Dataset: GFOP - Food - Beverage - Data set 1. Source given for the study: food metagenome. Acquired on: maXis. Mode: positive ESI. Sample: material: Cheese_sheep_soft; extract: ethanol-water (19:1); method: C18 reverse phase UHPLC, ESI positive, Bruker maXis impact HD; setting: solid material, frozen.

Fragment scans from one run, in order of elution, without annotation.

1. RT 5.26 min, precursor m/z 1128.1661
(233.1668, 14), (258.1108, 8), (261.1622, 44), (262.1655, 6), (292.1322, 12), (374.2475, 41), (375.2512, 10), (405.2178, 11), (421.1765, 15), (441.3116, 26), (509.3184, 9), (534.2628, 9), (537.3136, 14), (665.3740, 16), (666.3712, 7), (681.3318, 7), (766.4227, 8), (794.4165, 42), (795.4203, 18), (898.5602, 7), (990.5398, 7), (1012.5828, 9), (1013.0841, 10), (1069.1249, 7), (1069.6259, 7), (1094.6855, 10), (1103.6252, 9), (1128.1664, 100)

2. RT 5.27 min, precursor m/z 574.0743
(84.0475, 14), (86.0981, 21), (101.0709, 7), (102.0559, 12), (103.0554, 6), (120.0818, 100), (121.0851, 10), (136.0770, 82), (137.0785, 6), (169.1367, 19), (181.0987, 13), (197.1301, 8), (199.1824, 7), (227.1798, 6), (230.1136, 5), (233.1678, 63), (234.1704, 13), (241.0853, 8), (249.1622, 19), (261.1624, 57), (262.1649, 7), (292.1309, 13), (358.1984, 7), (374.2471, 24), (500.2918, 7), (514.2795, 7), (515.7885, 8), (537.2790, 7)

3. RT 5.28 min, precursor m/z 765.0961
(86.0974, 33), (120.0821, 100), (136.0761, 23), (169.0977, 20), (171.1522, 35), (183.1516, 19), (191.1808, 21), (199.1457, 47), (203.1809, 19), (217.1334, 36), (219.1518, 32), (227.1061, 23), (233.1685, 61), (234.1716, 20), (245.1320, 28), (247.1459, 29), (261.1630, 61), (270.1836, 21), (326.1783, 19), (439.3631, 33), (510.8009, 24), (511.3024, 35), (632.8621, 27), (633.3649, 19), (668.3869, 25), (668.8876, 46), (750.4366, 21), (765.0961, 47)

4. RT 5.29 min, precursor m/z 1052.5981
(199.1100, 9), (217.1353, 6), (227.1049, 45), (245.1308, 10), (265.1580, 11), (298.1794, 6), (326.1742, 44), (327.1786, 9), (471.2290, 19), (473.2434, 7), (491.2552, 100), (492.2587, 28), (542.2687, 10), (550.3217, 6), (570.2979, 17), (599.8559, 6), (638.3271, 6), (641.3362, 9), (649.3928, 6), (684.9137, 6), (735.3792, 64), (736.3816, 29), (737.3868, 8), (806.4168, 41), (807.4209, 20), (808.4207, 6), (905.4842, 6), (1052.5977, 10)

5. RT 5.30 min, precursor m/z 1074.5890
(136.0769, 13), (169.1354, 7), (197.1307, 15), (217.1354, 13), (235.1465, 21), (244.1679, 37), (245.1290, 13), (263.1416, 15), (296.1996, 16), (340.1660, 9), (346.1801, 11), (403.2032, 8), (443.7457, 8), (583.3290, 10), (613.3409, 9), (702.8998, 8), (703.4042, 9), (734.9056, 100), (735.4048, 76), (735.9073, 42), (736.4099, 19), (789.0831, 8), (822.1094, 8), (886.4796, 13), (887.4829, 8), (942.8509, 7), (1071.0737, 9), (1071.5668, 11)

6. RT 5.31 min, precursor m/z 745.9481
(72.0824, 11), (86.0975, 34), (120.0820, 38), (185.1663, 100), (186.1707, 11), (213.1617, 48), (214.1657, 10), (216.1000, 12), (227.1035, 17), (228.1360, 20), (233.1677, 10), (244.0968, 23), (245.1877, 32), (327.2058, 25), (357.1811, 9), (358.1422, 16), (471.2241, 12), (476.7873, 18), (477.2903, 12), (536.3226, 10), (550.3220, 14), (550.8237, 14), (609.8603, 15), (610.3580, 13), (623.8551, 10), (624.3571, 9), (695.4331, 21), (696.4317, 10)

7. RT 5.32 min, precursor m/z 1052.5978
(166.0892, 7), (183.1518, 7), (197.1308, 10), (199.1097, 12), (217.1355, 12), (227.1048, 49), (245.1314, 15), (265.1566, 12), (298.1784, 7), (326.1743, 51), (327.1780, 10), (471.2289, 23), (473.2445, 10), (491.2552, 100), (492.2586, 25), (542.2726, 14), (570.2953, 18), (571.3044, 7), (638.3336, 8), (641.3351, 13), (684.9092, 8), (685.4116, 7), (735.3798, 62), (736.3843, 27), (737.3823, 7), (806.4146, 38), (807.4180, 21), (1052.5962, 7)

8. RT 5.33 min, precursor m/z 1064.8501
(197.1318, 18), (226.1213, 14), (244.1672, 26), (296.1998, 20), (340.1651, 29), (395.2698, 10), (440.2534, 10), (453.2492, 18), (455.2689, 11), (523.2930, 12), (541.3029, 33), (566.3354, 16), (583.3306, 19), (613.3389, 21), (734.9042, 100), (735.4059, 74), (735.9082, 41), (736.4061, 15), (738.9048, 11), (836.4922, 12), (869.9727, 17), (870.4686, 18), (870.9732, 10), (875.4771, 19), (876.4825, 10), (886.4784, 19), (935.5692, 25), (936.5624, 13)

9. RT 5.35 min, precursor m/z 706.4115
(86.0983, 20), (120.0823, 100), (129.1038, 18), (141.1057, 12), (169.0977, 16), (171.1514, 88), (172.1547, 12), (199.1078, 22), (199.1457, 80), (200.1464, 15), (217.1351, 40), (227.1039, 30), (228.1383, 12), (233.1701, 12), (244.0952, 21), (245.1321, 25), (245.1871, 16), (261.1633, 12), (270.1868, 16), (299.2112, 17), (322.1897, 27), (326.1731, 21), (471.2262, 22), (473.2489, 21), (640.8499, 19), (662.4035, 20), (676.3718, 30), (676.8651, 16)

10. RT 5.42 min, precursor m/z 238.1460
(109.0681, 9), (119.0878, 6), (136.1136, 18), (148.0781, 20), (178.1242, 100), (179.1301, 7), (238.1474, 10)

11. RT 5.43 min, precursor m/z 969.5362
(86.0978, 21), (120.0825, 22), (136.0774, 19), (166.0554, 50), (169.1335, 24), (183.1496, 26), (197.1308, 33), (211.1457, 23), (226.1224, 29), (227.1082, 24), (245.1316, 28), (279.1384, 46), (296.1983, 26), (340.1673, 47), (342.1852, 24), (346.1789, 20), (453.2497, 31), (455.2721, 24), (505.2373, 100), (506.2469, 20), (541.3046, 36), (566.3388, 31), (583.3305, 55), (584.3338, 27), (613.3394, 48), (836.4954, 30), (875.4741, 31), (935.5653, 30)

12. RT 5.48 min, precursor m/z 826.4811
(70.0671, 12), (72.0829, 10), (86.0978, 10), (120.0795, 11), (183.1537, 9), (197.1317, 8), (199.1089, 33), (217.1368, 25), (227.1053, 100), (228.1051, 13), (245.1299, 25), (265.1581, 25), (298.1790, 12), (326.1751, 42), (421.2530, 8), (471.2293, 20), (472.2340, 9), (473.2454, 11), (491.2527, 42), (492.2605, 12), (566.3233, 8), (680.4020, 19), (680.8982, 9), (727.9415, 10), (736.9470, 27), (737.4395, 14), (786.4825, 17), (786.9803, 18)

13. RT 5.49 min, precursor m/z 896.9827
(120.0795, 20), (136.0751, 35), (183.1520, 26), (197.1320, 12), (199.1115, 20), (217.1328, 26), (226.1211, 15), (227.1061, 100), (228.1100, 13), (245.1308, 31), (265.1573, 24), (298.1800, 22), (316.1618, 14), (323.1743, 17), (326.1770, 52), (443.2325, 12), (471.2337, 27), (473.2443, 20), (491.2558, 83), (492.2582, 21), (529.2959, 13), (542.2640, 20), (571.3073, 14), (613.3501, 13), (735.3768, 25), (736.3825, 14), (807.4163, 14), (887.4731, 22)

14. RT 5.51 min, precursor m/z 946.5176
(120.0818, 21), (136.0770, 12), (169.1336, 19), (183.1501, 14), (197.1314, 16), (199.1083, 19), (199.1411, 12), (217.1346, 22), (227.1048, 68), (245.1309, 23), (265.1562, 17), (298.1811, 15), (326.1745, 76), (327.1773, 14), (471.2301, 46), (473.2442, 13), (491.2562, 100), (492.2612, 22), (514.3094, 14), (542.2642, 11), (543.3038, 14), (570.2979, 22), (643.3455, 11), (735.3815, 39), (736.3809, 16), (806.4175, 22), (839.4753, 15), (887.4764, 26)

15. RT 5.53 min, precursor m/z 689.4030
(86.0980, 22), (120.0818, 71), (166.0873, 30), (199.1111, 33), (213.1641, 28), (217.1352, 26), (227.1057, 100), (233.1687, 86), (234.1707, 15), (245.1325, 34), (261.1627, 95), (262.1656, 16), (265.1584, 30), (298.1808, 14), (326.1747, 40), (360.2345, 14), (374.2487, 67), (375.2504, 20), (445.3187, 14), (471.2314, 28), (473.2438, 18), (473.3206, 38), (491.2589, 41), (492.2629, 14), (542.2698, 14), (570.2994, 14), (572.3847, 15), (643.4299, 16)

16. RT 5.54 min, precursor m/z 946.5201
(120.0815, 16), (183.1512, 10), (187.1468, 12), (199.1103, 23), (217.1365, 23), (227.1062, 81), (245.1257, 27), (265.1583, 18), (298.1808, 14), (326.1758, 70), (327.1785, 16), (471.2278, 32), (472.2383, 10), (473.2457, 20), (491.2570, 100), (492.2605, 27), (542.2733, 12), (570.2992, 29), (572.3156, 12), (641.3423, 10), (735.3782, 39), (736.3849, 20), (740.4052, 24), (806.4219, 23), (807.4277, 14), (816.4410, 11), (887.4784, 18), (888.4739, 10)

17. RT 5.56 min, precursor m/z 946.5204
(199.1104, 23), (217.1350, 23), (227.1056, 100), (228.1072, 11), (245.1301, 28), (265.1579, 20), (268.1692, 10), (298.1823, 16), (326.1768, 85), (327.1779, 14), (415.2392, 10), (471.2307, 41), (472.2337, 11), (473.2450, 22), (491.2577, 91), (492.2605, 27), (542.2722, 16), (570.3005, 22), (572.3149, 14), (641.3409, 13), (717.3741, 10), (735.3826, 35), (736.3879, 13), (740.4050, 17), (806.4231, 28), (807.4198, 11), (816.4413, 11), (887.4769, 17)

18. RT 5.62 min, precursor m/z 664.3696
(72.0826, 11), (120.0820, 81), (166.0873, 53), (169.0986, 13), (171.1504, 40), (199.1091, 43), (199.1458, 39), (217.1348, 45), (227.1049, 100), (228.1061, 9), (245.1303, 45), (265.1567, 12), (270.1839, 18), (298.1783, 13), (316.1671, 15), (326.1740, 57), (327.1746, 12), (374.1733, 12), (445.2487, 9), (471.2276, 40), (472.2277, 11), (473.2431, 24), (491.2552, 27), (542.2654, 17), (570.3002, 18), (572.3118, 12), (622.0333, 38), (641.3355, 14)

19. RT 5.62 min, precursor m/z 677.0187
(70.0670, 12), (72.0820, 10), (120.0821, 27), (141.1030, 16), (143.1201, 6), (166.0874, 8), (169.0973, 16), (171.1507, 100), (172.1560, 13), (199.1111, 10), (199.1453, 66), (200.1478, 8), (217.1369, 40), (227.1044, 21), (245.1305, 13), (270.1821, 11), (316.1698, 7), (326.1743, 16), (471.2291, 8), (473.2444, 6), (491.2560, 6), (498.7481, 13), (586.9583, 7), (587.2870, 7), (611.7995, 9), (612.2950, 6), (625.7968, 9), (626.2990, 10)

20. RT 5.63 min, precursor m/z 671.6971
(70.0664, 11), (72.0818, 16), (120.0815, 84), (121.0862, 14), (129.1041, 10), (141.1019, 23), (166.0882, 47), (169.0987, 31), (171.1511, 90), (172.1526, 12), (199.1100, 31), (199.1452, 66), (217.1360, 55), (218.1377, 9), (219.1495, 13), (227.1049, 100), (245.1301, 41), (265.1566, 28), (270.1832, 28), (316.1688, 13), (326.1745, 64), (327.1762, 14), (471.2296, 31), (473.2462, 22), (491.2570, 29), (514.3058, 17), (570.2923, 20), (572.3181, 14)

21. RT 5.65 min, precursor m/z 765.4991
(86.0983, 8), (120.0820, 15), (199.1838, 3), (233.1648, 52), (234.1726, 6), (245.1900, 9), (261.1619, 100), (262.1635, 15), (329.2219, 4), (374.2473, 57), (375.2513, 13), (392.2624, 3), (408.2291, 7), (487.3265, 4), (493.3220, 10), (521.3162, 12), (522.3259, 8), (606.4039, 6), (634.3983, 7), (765.4977, 4)

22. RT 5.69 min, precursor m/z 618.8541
(120.0824, 4), (166.0871, 4), (199.1092, 4), (227.1047, 3), (289.9448, 3), (290.9323, 4), (291.9358, 3), (309.9563, 3), (329.9615, 4), (331.9564, 11), (333.9561, 3), (351.9627, 5), (353.9585, 6), (373.9705, 4), (393.9755, 18), (395.9677, 4), (413.9807, 14), (415.9765, 9), (455.9930, 22), (457.9888, 5), (475.9969, 20), (477.9945, 43), (478.9891, 4), (540.0116, 100), (541.0145, 10), (558.0204, 38), (559.0256, 4)

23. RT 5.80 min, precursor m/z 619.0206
(120.0817, 5), (227.1059, 3), (248.9837, 3), (287.9516, 3), (289.9479, 5), (311.9505, 3), (329.9632, 4), (331.9567, 11), (349.9686, 4), (351.9638, 7), (353.9576, 4), (393.9753, 19), (395.9687, 4), (413.9812, 9), (415.9745, 12), (455.9934, 16), (457.9887, 5), (476.0000, 20), (477.9942, 38), (540.0108, 100), (541.0142, 9), (558.0209, 32), (602.0291, 3)

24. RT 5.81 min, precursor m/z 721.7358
(86.0977, 73), (120.0819, 83), (171.0782, 33), (182.0453, 100), (183.1508, 65), (185.1638, 24), (211.1463, 32), (213.1633, 20), (228.1377, 32), (244.0950, 44), (246.0432, 37), (263.0715, 82), (322.1908, 49), (339.2059, 85), (340.2087, 21), (358.1374, 31), (410.1924, 26), (410.2413, 72), (435.2789, 25), (445.2166, 24), (466.7361, 26), (473.2127, 31), (557.3100, 30), (601.2678, 30), (662.4031, 35), (663.4087, 21), (670.4021, 26), (672.3089, 55)

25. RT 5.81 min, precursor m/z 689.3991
(86.0977, 24), (120.0816, 100), (121.0860, 13), (132.1015, 17), (169.0972, 12), (171.1507, 39), (199.1081, 10), (199.1443, 52), (217.1335, 24), (227.1037, 35), (245.1295, 14), (245.1870, 27), (261.1608, 10), (270.1839, 17), (298.1793, 12), (316.1714, 8), (326.1760, 45), (327.1785, 13), (367.2396, 8), (374.1729, 9), (445.2497, 10), (471.2290, 25), (472.2317, 8), (473.2420, 26), (542.2991, 9), (570.2969, 17), (620.3154, 8), (641.3370, 9)

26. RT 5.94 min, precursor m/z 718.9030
(86.0977, 34), (120.0818, 100), (121.0854, 9), (171.0778, 13), (182.0475, 43), (183.1511, 23), (233.1668, 31), (245.1866, 35), (246.0447, 7), (261.1640, 27), (263.0720, 35), (339.2056, 34), (347.1743, 7), (374.2493, 9), (410.1925, 10), (410.2449, 20), (445.2147, 9), (466.7354, 17), (473.2086, 16), (523.2773, 21), (523.7804, 14), (529.3187, 7), (557.3094, 11), (558.3193, 7), (601.2745, 13), (670.3991, 15), (672.3128, 28), (673.3148, 13)

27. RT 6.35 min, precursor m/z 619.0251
(287.9468, 4), (289.9436, 4), (290.9293, 3), (291.9405, 5), (331.9557, 9), (333.9523, 4), (349.9633, 4), (351.9616, 9), (353.9566, 4), (371.9712, 4), (373.9654, 4), (393.9725, 18), (395.9702, 5), (413.9823, 11), (415.9783, 16), (455.9913, 18), (457.9907, 6), (475.9981, 21), (477.9930, 44), (540.0109, 100), (541.0132, 8), (558.0223, 39), (559.0264, 4)

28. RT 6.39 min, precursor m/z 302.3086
(88.0761, 6), (106.0870, 11), (110.0723, 5), (284.2999, 15), (302.3089, 100)

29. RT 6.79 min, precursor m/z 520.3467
(104.1085, 11), (125.0008, 7), (184.0753, 100), (185.0771, 5), (258.1126, 4), (502.3369, 6), (520.3461, 24)

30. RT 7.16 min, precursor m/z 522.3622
(104.1068, 19), (184.0737, 100), (185.0781, 13), (339.3024, 5), (522.3575, 29)
